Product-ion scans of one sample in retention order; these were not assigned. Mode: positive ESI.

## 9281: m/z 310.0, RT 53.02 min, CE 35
-----
[175.0:5]
[177.0:7]
[202.0:15]
[203.0:5]
[204.0:22]
[208.1:6]
[209.1:10]
[210.1:6]
[211.1:4]
[240.1:4]
[244.0:43]
[245.0:21]
[246.0:63]
[247.0:18]
[265.9:4]
[267.1:10]
[267.9:61]
[268.9:6]
[280.0:9]
[281.1:13]
[282.0:100]
[283.1:11]
-----

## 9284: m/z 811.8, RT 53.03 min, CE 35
-----
[665.8:6]
[666.7:5]
[680.1:46]
[680.9:7]
[681.6:4]
[722.4:6]
[723.2:4]
[727.5:4]
[728.4:4]
[736.6:100]
[737.5:21]
[788.2:16]
[789.0:4]
[793.5:6]
[801.8:16]
[802.5:4]
-----

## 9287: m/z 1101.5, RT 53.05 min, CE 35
-----
[339.2:5]
[485.3:13]
[486.3:10]
[504.3:4]
[514.3:3]
[536.0:3]
[607.2:10]
[632.2:5]
[647.3:19]
[648.3:7]
[665.3:100]
[666.3:25]
[745.3:4]
[834.4:5]
[859.3:4]
[891.4:5]
[892.3:10]
[893.5:3]
[1043.3:35]
[1044.5:7]
[1083.6:21]
[1084.7:9]
-----

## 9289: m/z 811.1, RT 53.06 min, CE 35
-----
[438.0:3]
[666.1:11]
[667.0:4]
[679.8:24]
[680.5:28]
[722.4:6]
[723.1:8]
[727.7:6]
[736.6:100]
[737.5:28]
[788.0:19]
[793.6:7]
[794.4:3]
[801.6:6]
-----

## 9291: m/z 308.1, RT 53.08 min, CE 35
-----
[175.0:9]
[202.0:34]
[208.1:8]
[209.1:14]
[223.0:3]
[238.1:4]
[244.0:97]
[245.1:26]
[246.2:4]
[265.9:69]
[266.9:13]
[280.0:100]
[281.0:13]
[282.0:3]
-----

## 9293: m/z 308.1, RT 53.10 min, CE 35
-----
[175.1:15]
[180.1:9]
[202.0:26]
[203.0:4]
[208.1:10]
[209.1:10]
[216.0:3]
[244.0:100]
[245.2:22]
[246.1:12]
[263.2:3]
[265.9:77]
[266.9:12]
[268.0:5]
[280.1:100]
[281.2:11]
[282.1:13]
-----

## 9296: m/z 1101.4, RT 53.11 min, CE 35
-----
[339.2:5]
[485.3:12]
[486.3:7]
[504.2:4]
[514.3:3]
[536.1:4]
[607.3:9]
[632.4:4]
[647.3:21]
[648.4:6]
[665.3:100]
[666.4:21]
[745.5:4]
[834.5:4]
[841.6:3]
[891.6:6]
[892.3:10]
[1043.4:34]
[1044.5:7]
[1083.6:18]
[1084.7:8]
-----

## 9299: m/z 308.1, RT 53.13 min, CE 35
-----
[175.0:11]
[180.1:5]
[202.0:34]
[208.2:9]
[209.1:12]
[238.1:3]
[244.1:100]
[245.2:25]
[266.0:67]
[267.0:7]
[280.0:99]
[281.0:11]
-----

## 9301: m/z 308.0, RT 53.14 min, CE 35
-----
[175.0:10]
[180.0:4]
[201.9:39]
[208.1:8]
[209.1:10]
[216.2:4]
[238.0:4]
[244.1:100]
[245.1:25]
[265.9:67]
[266.9:15]
[280.0:99]
[281.1:14]
-----

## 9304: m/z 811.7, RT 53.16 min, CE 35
-----
[438.0:7]
[456.3:4]
[666.1:10]
[680.1:42]
[681.1:10]
[722.5:6]
[723.4:6]
[728.2:3]
[736.6:100]
[737.5:18]
[738.5:3]
[787.9:5]
[788.6:10]
[801.8:15]
[802.6:3]
-----

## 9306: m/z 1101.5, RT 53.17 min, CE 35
-----
[339.3:6]
[485.3:14]
[486.2:10]
[504.3:4]
[536.3:3]
[607.3:9]
[632.3:4]
[647.3:21]
[648.4:5]
[665.3:100]
[666.4:15]
[745.3:4]
[834.4:5]
[891.5:6]
[892.4:15]
[1043.4:39]
[1083.5:21]
[1084.6:7]
-----

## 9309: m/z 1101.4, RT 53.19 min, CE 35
-----
[339.2:4]
[485.4:14]
[486.3:10]
[504.3:4]
[536.2:4]
[607.2:11]
[632.3:4]
[647.3:20]
[648.4:6]
[665.3:100]
[666.3:18]
[745.3:4]
[834.3:4]
[859.4:3]
[891.3:5]
[892.3:13]
[988.5:3]
[1043.3:39]
[1044.3:5]
[1083.6:24]
[1084.6:9]
-----

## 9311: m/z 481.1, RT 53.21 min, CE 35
-----
[439.2:21]
[440.0:100]
[441.1:18]
[456.7:6]
[457.6:15]
-----

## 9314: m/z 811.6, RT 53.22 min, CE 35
-----
[308.2:3]
[438.0:11]
[439.2:3]
[456.2:4]
[538.4:3]
[665.9:8]
[666.5:10]
[680.1:62]
[680.9:14]
[681.5:6]
[722.6:16]
[723.4:5]
[727.8:6]
[736.3:100]
[737.0:87]
[738.0:11]
[788.1:29]
[789.1:6]
[792.8:4]
[793.4:6]
[794.2:4]
[801.8:18]
-----

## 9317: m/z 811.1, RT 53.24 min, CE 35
-----
[438.1:9]
[666.0:11]
[680.1:41]
[681.1:10]
[722.6:8]
[723.6:4]
[727.7:7]
[736.6:100]
[737.5:13]
[788.0:16]
[793.1:5]
[801.6:7]
-----

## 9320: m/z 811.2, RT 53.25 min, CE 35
-----
[308.3:4]
[438.0:7]
[666.1:12]
[680.1:51]
[681.0:11]
[722.6:17]
[727.7:5]
[728.5:3]
[736.5:100]
[737.5:30]
[788.1:20]
[789.1:5]
[793.2:6]
[794.1:3]
[801.8:10]
-----

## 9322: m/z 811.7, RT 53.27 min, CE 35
-----
[438.0:7]
[665.9:7]
[666.5:6]
[680.0:42]
[681.1:9]
[722.8:12]
[723.7:3]
[736.6:100]
[737.5:27]
[788.2:21]
[793.2:6]
[801.8:16]
[802.5:4]
-----

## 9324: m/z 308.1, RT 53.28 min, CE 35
-----
[175.1:10]
[202.0:36]
[203.0:4]
[208.1:8]
[209.1:13]
[223.0:3]
[244.0:100]
[245.1:27]
[246.2:4]
[265.9:67]
[266.9:12]
[280.0:91]
[281.0:12]
[282.1:3]
-----

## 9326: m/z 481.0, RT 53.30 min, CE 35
-----
[439.2:16]
[440.0:100]
[441.0:16]
[456.9:7]
[457.7:12]
-----

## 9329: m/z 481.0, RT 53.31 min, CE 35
-----
[439.2:19]
[440.0:100]
[441.1:17]
[456.6:4]
[457.5:15]
-----

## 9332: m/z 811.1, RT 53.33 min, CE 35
-----
[438.0:5]
[666.0:10]
[667.0:3]
[680.1:45]
[681.0:10]
[722.5:14]
[723.4:5]
[727.6:5]
[736.6:100]
[737.5:23]
[788.1:15]
[789.1:4]
[793.6:9]
[801.7:5]
-----

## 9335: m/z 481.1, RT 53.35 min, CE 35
-----
[439.0:16]
[440.0:100]
[441.1:17]
[456.9:5]
[457.6:13]
[458.5:3]
-----

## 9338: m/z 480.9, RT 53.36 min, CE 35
-----
[438.0:26]
[438.9:13]
[440.0:100]
[441.0:19]
[455.8:4]
[457.5:14]
-----

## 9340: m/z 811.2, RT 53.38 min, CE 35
-----
[308.4:4]
[437.9:7]
[665.8:6]
[666.6:6]
[680.1:48]
[681.0:10]
[722.6:10]
[727.7:5]
[736.6:100]
[737.6:17]
[788.1:20]
[789.1:3]
[793.5:8]
[801.7:7]
-----

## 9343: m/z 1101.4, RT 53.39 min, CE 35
-----
[339.2:5]
[485.3:12]
[486.2:11]
[504.3:4]
[514.3:3]
[607.3:9]
[632.4:4]
[647.3:20]
[648.3:5]
[665.3:100]
[666.3:16]
[745.3:4]
[834.3:5]
[859.4:4]
[891.4:5]
[892.4:13]
[988.5:4]
[1043.4:37]
[1044.5:3]
[1083.5:24]
[1084.7:11]
-----

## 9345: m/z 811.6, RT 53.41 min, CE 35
-----
[308.3:3]
[438.0:7]
[666.0:7]
[679.8:23]
[680.5:31]
[681.6:4]
[722.6:9]
[723.4:3]
[727.9:4]
[736.5:100]
[737.4:26]
[788.3:18]
[793.6:6]
[801.8:14]
[802.5:5]
-----

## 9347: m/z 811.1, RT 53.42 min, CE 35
-----
[438.1:8]
[666.1:13]
[667.0:3]
[679.9:34]
[680.5:34]
[681.5:5]
[722.6:16]
[723.5:4]
[728.1:6]
[736.3:73]
[737.1:100]
[788.1:19]
[789.0:8]
[793.2:9]
[794.0:3]
[801.8:11]
-----

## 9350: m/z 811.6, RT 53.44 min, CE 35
-----
[308.1:5]
[438.0:12]
[456.3:5]
[666.0:18]
[680.1:69]
[681.1:15]
[722.3:11]
[723.1:9]
[728.1:10]
[736.4:96]
[737.0:100]
[737.9:12]
[787.4:4]
[788.1:22]
[789.1:6]
[793.2:11]
[794.2:9]
[795.1:3]
[801.7:22]
[802.6:10]
-----

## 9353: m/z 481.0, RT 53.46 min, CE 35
-----
[439.2:16]
[440.0:100]
[441.0:18]
[456.2:4]
[457.4:17]
-----

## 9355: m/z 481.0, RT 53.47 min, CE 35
-----
[439.0:13]
[440.0:100]
[441.0:16]
[457.4:16]
-----

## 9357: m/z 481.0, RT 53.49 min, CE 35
-----
[438.0:37]
[439.2:17]
[440.0:100]
[441.0:16]
[455.7:4]
[456.7:3]
[457.5:15]
-----

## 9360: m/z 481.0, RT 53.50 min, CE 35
-----
[439.0:12]
[440.0:100]
[441.0:15]
[456.8:6]
[457.6:13]
-----

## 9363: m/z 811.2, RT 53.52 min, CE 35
-----
[438.0:4]
[666.1:10]
[680.1:43]
[681.1:10]
[722.5:7]
[723.1:7]
[727.7:5]
[736.6:100]
[737.6:15]
[788.1:19]
[789.1:5]
[793.2:7]
[794.0:4]
[801.7:5]
-----

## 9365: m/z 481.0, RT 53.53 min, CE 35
-----
[439.0:12]
[440.0:100]
[440.9:17]
[457.4:19]
-----

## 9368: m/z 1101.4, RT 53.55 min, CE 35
-----
[339.3:4]
[485.3:13]
[486.2:8]
[504.2:3]
[607.3:9]
[632.3:4]
[647.3:23]
[648.5:4]
[665.3:100]
[666.2:12]
[745.3:4]
[834.4:5]
[891.4:4]
[892.4:13]
[1043.4:36]
[1083.5:22]
[1084.5:7]
-----

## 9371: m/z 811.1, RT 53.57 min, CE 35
-----
[438.0:7]
[666.0:11]
[680.1:38]
[681.0:7]
[722.5:6]
[727.8:5]
[736.5:100]
[737.4:14]
[738.1:3]
[787.8:11]
[788.5:14]
[793.2:7]
[794.1:6]
[801.7:8]
-----

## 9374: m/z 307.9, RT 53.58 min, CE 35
-----
[175.1:12]
[180.0:5]
[202.0:34]
[203.1:3]
[208.1:9]
[209.1:13]
[238.1:4]
[244.0:99]
[245.1:29]
[265.9:74]
[266.9:12]
[280.1:100]
[281.1:11]
-----

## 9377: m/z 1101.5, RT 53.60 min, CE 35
-----
[339.2:5]
[391.2:3]
[485.3:11]
[486.2:10]
[504.3:5]
[607.3:10]
[632.4:4]
[647.3:22]
[648.3:5]
[665.3:100]
[666.3:14]
[745.2:5]
[834.3:4]
[859.3:4]
[891.3:4]
[892.4:15]
[1043.4:40]
[1083.6:24]
[1084.7:8]
-----

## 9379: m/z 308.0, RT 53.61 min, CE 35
-----
[175.0:11]
[180.1:4]
[202.0:33]
[203.1:3]
[208.1:9]
[209.1:12]
[216.1:3]
[238.0:3]
[244.1:98]
[245.1:26]
[265.9:65]
[266.9:7]
[280.0:100]
[281.0:11]
-----

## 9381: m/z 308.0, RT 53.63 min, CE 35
-----
[175.0:11]
[180.1:5]
[202.0:35]
[208.1:7]
[209.2:13]
[238.1:4]
[244.0:100]
[245.1:24]
[265.9:75]
[266.9:14]
[280.0:100]
[281.1:9]
-----

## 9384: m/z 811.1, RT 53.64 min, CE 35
-----
[438.0:7]
[666.1:4]
[679.9:24]
[680.6:33]
[722.6:12]
[728.0:4]
[729.0:4]
[736.6:100]
[737.4:14]
[738.0:6]
[788.1:20]
[789.2:7]
[793.2:7]
[801.7:6]
-----

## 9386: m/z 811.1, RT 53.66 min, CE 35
-----
[438.0:4]
[666.1:6]
[680.1:37]
[681.0:9]
[722.6:9]
[727.7:7]
[736.1:3]
[736.8:100]
[788.1:19]
[789.0:5]
[793.2:4]
[794.0:3]
[801.7:5]
-----

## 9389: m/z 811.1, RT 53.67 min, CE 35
-----
[438.0:5]
[666.1:11]
[679.8:23]
[680.6:28]
[681.6:3]
[722.3:6]
[723.0:10]
[727.7:4]
[728.3:4]
[736.6:100]
[737.5:24]
[788.0:17]
[789.1:5]
[792.9:4]
[793.7:7]
[801.6:5]
-----

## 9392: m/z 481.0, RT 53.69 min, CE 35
-----
[439.2:20]
[440.0:100]
[441.0:16]
[457.4:21]
-----

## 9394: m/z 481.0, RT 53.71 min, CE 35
-----
[438.0:5]
[439.1:13]
[440.0:100]
[441.1:16]
[456.4:3]
[457.5:17]
-----

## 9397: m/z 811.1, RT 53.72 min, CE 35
-----
[308.2:4]
[438.0:7]
[456.1:4]
[666.1:16]
[667.0:3]
[680.1:70]
[681.2:17]
[722.7:16]
[723.6:3]
[728.1:8]
[736.4:94]
[737.1:100]
[788.1:29]
[789.1:7]
[793.2:12]
[794.1:6]
[801.7:8]
-----

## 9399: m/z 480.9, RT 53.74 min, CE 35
-----
[438.0:23]
[439.2:18]
[440.0:100]
[441.0:18]
[455.5:4]
[456.7:5]
[457.7:16]
-----

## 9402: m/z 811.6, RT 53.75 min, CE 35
-----
[308.2:4]
[438.0:10]
[666.1:11]
[679.8:34]
[680.6:42]
[722.6:19]
[723.4:4]
[736.4:100]
[737.0:98]
[738.0:9]
[788.2:29]
[793.0:8]
[793.7:8]
[801.8:22]
[802.5:7]
-----

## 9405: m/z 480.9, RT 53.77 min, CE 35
-----
[438.1:39]
[439.0:12]
[440.0:100]
[441.0:15]
[455.6:6]
[457.5:17]
-----

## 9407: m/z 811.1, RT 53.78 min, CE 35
-----
[308.2:3]
[438.0:7]
[626.4:3]
[666.0:10]
[666.9:4]
[679.8:29]
[680.5:36]
[681.7:4]
[722.4:10]
[723.0:11]
[727.6:5]
[728.5:3]
[736.4:100]
[737.1:67]
[738.0:8]
[780.4:3]
[788.0:20]
[789.0:5]
[792.9:3]
[793.8:11]
[801.7:6]
-----

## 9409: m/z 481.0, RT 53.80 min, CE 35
-----
[438.1:54]
[439.4:25]
[440.1:100]
[441.0:10]
[455.7:7]
[456.7:3]
[457.5:13]
-----

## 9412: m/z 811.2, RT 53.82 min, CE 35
-----
[438.0:6]
[665.8:4]
[666.5:7]
[680.1:43]
[681.1:12]
[722.7:11]
[723.5:4]
[727.7:5]
[736.6:100]
[737.5:21]
[787.9:11]
[788.5:10]
[793.2:7]
[794.1:5]
[801.8:7]
-----

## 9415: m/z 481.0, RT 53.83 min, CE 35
-----
[438.0:6]
[439.0:12]
[440.0:100]
[441.1:16]
[456.8:6]
[457.8:14]
-----

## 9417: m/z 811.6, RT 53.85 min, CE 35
-----
[438.1:7]
[456.1:5]
[555.3:3]
[666.1:16]
[667.0:5]
[680.0:63]
[681.1:14]
[722.5:15]
[723.8:5]
[728.0:6]
[736.5:100]
[737.1:75]
[738.2:6]
[787.9:18]
[788.6:12]
[789.6:5]
[793.0:7]
[793.9:6]
[801.8:26]
[802.7:4]
-----

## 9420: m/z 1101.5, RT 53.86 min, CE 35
-----
[339.3:5]
[485.3:14]
[486.3:10]
[504.3:4]
[536.2:3]
[607.3:9]
[632.3:4]
[647.3:20]
[648.4:5]
[665.3:100]
[666.4:14]
[745.3:4]
[834.2:6]
[859.4:4]
[891.5:5]
[892.3:15]
[988.5:3]
[1043.3:38]
[1044.5:3]
[1083.5:22]
[1084.6:10]
-----

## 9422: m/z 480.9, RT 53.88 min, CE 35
-----
[438.0:14]
[439.0:12]
[440.0:100]
[441.0:14]
[456.7:3]
[457.6:12]
-----

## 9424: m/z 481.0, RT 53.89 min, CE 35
-----
[439.0:12]
[440.0:100]
[441.0:16]
[456.8:4]
[457.6:15]
-----

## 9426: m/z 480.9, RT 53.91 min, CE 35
-----
[438.1:65]
[439.4:23]
[440.1:100]
[441.0:14]
[455.1:4]
[455.7:7]
[456.7:3]
[457.5:14]
-----

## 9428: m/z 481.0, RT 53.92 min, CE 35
-----
[438.0:32]
[439.2:18]
[440.0:100]
[441.0:17]
[455.6:3]
[456.7:4]
[457.5:15]
-----

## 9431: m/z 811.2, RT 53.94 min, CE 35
-----
[308.2:5]
[438.0:11]
[439.3:3]
[456.3:5]
[609.3:4]
[666.1:16]
[667.1:5]
[679.8:32]
[680.5:38]
[681.3:8]
[722.6:18]
[723.5:6]
[727.6:6]
[728.5:7]
[736.3:100]
[737.0:79]
[737.9:19]
[788.1:25]
[789.2:7]
[793.0:10]
[794.0:5]
[801.7:14]
-----

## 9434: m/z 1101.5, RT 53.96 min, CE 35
-----
[339.2:5]
[485.3:11]
[486.2:8]
[504.4:7]
[514.1:3]
[536.2:3]
[607.4:10]
[632.3:5]
[647.3:21]
[648.3:13]
[665.3:100]
[666.4:39]
[745.3:4]
[834.7:7]
[892.3:14]
[893.2:5]
[988.4:4]
[1043.4:37]
[1044.4:14]
[1083.5:24]
[1084.6:12]
-----

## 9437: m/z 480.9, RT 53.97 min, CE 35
-----
[438.0:66]
[439.2:18]
[440.0:100]
[441.0:19]
[455.6:9]
[456.6:5]
[457.5:16]
-----

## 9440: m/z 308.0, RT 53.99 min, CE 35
-----
[175.0:13]
[180.0:3]
[202.0:39]
[208.1:7]
[209.1:11]
[238.0:5]
[244.0:100]
[245.1:25]
[265.9:71]
[267.0:14]
[280.0:99]
[281.1:13]
-----

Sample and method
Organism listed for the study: Lotus japonicus
MS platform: LTQ-FT (Thermo Fisher Scientific)
Sample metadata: ecotype: MG-20; organism: Lotus japonicus; tissue: flower
Study: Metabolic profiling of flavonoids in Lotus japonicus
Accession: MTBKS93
